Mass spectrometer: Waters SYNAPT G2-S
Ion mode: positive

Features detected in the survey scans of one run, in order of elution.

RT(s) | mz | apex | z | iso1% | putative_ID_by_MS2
443 | 279.232 | 6.7e3 | - | - |
448 | 416.315 | 4.3e4 | - | - |
448 | 412.284 | 1.1e4 | 1 | 30 |
452 | 288.290 | 1.8e5 | 1 | 17 |
452 | 310.272 | 8.4e3 | - | - |
452 | 419.203 | 8.1e3 | 1 | 20 |
452 | 203.179 | 4.8e3 | - | - |
456 | 237.149 | 5.9e3 | - | - |
463 | 251.128 | 1.0e4 | - | - |
463 | 223.133 | 7.2e3 | - | - |
471 | 421.219 | 3.4e3 | - | - |
480 | 316.321 | 6.9e4 | - | - |
491 | 357.279 | 9.9e3 | - | - | C24H37O2+
491 | 337.104 | 3.8e3 | - | - |
496 | 359.240 | 4.6e4 | 1 | 19 |
499 | 332.331 | 8.7e3 | - | - |
499 | 139.988 | 6.3e3 | 1 | 10 |
499 | 100.957 | 3.6e3 | 1 | 12 |
515 | 296.294 | 7.4e3 | - | - |
515 | 289.154 | 3.1e3 | - | - |
524 | 365.135 | 2.7e4 | 1 | 23 |
524 | 381.110 | 3.0e3 | - | - |
527 | 269.209 | 6.9e3 | - | - |
527 | 313.235 | 3.4e3 | - | - |
532 | 335.125 | 1.1e4 | - | - |
532 | 351.099 | 4.7e3 | 1 | 24 |
535 | 301.141 | 7.5e4 | - | - |
535 | 149.023 | 3.3e3 | - | - |
540 | 551.327 | 3.8e3 | - | - |
547 | 639.405 | 6.1e3 | - | - |
547 | 228.232 | 3.5e3 | - | - |
552 | 331.224 | 1.2e4 | - | - |
552 | 350.266 | 4.4e3 | 1 | 18 |
552 | 376.255 | 3.6e3 | - | - |
555 | 363.250 | 4.1e3 | - | - |
560 | 297.240 | 1.9e4 | 1 | 18 |
568 | 341.266 | 1.9e4 | 1 | 17 |
568 | 385.292 | 8.6e3 | - | - |
568 | 429.318 | 5.0e3 | - | - |
568 | 447.270 | 4.5e3 | - | - |
